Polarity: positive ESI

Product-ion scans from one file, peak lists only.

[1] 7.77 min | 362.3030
strong (>30%): 250.1780 228.1961 266.1729 226.1804 244.1910 221.1754 236.1623 362.3030
medium (5-30%): 251.1812 222.1831 90.9768 229.1993 267.1763 227.1836 245.1942
weak (<5%): 249.1703 237.1656

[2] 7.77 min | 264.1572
strong (>30%): 264.1572

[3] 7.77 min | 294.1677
strong (>30%): 294.1677

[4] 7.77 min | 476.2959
strong (>30%): 476.2959

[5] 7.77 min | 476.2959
strong (>30%): 250.1779 236.1622 81.0186 408.3086 266.1729 90.9767
medium (5-30%): 362.3030

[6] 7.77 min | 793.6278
strong (>30%): 793.6277

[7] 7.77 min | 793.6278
strong (>30%): 408.3086 250.1779 236.1622 81.0186
medium (5-30%): 266.1728 362.3029 94.0265 220.1674 221.1753 150.0892 222.1831 206.1516 178.1205 164.1048
weak (<5%): 294.1679 136.0735

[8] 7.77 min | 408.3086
strong (>30%): 250.1779 81.0186 236.1622
medium (5-30%): 266.1727 221.1752 94.0264 362.3029 220.1674 206.1517 150.0892 178.1204 164.1047 192.1359 136.0735 108.0420 248.1625 222.1832
weak (<5%): 122.0578 113.0084 180.0996

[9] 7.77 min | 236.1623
strong (>30%): 228.1961 226.1804 221.1754 236.1623
medium (5-30%): 222.1831 90.9768 229.1993 227.1836 213.9831
weak (<5%): 222.1784

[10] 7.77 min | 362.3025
strong (>30%): 226.1801 362.3025 228.1958 250.1776
medium (5-30%): 266.1725 244.1906 227.1832 236.1619 221.1750 251.1809 229.1991

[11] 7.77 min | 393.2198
strong (>30%): 329.1774 347.1879 352.1933
medium (5-30%): 370.2039 309.1511 311.1665 307.1356 327.1618 393.2220

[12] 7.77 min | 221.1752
strong (>30%): 81.0186 94.0264
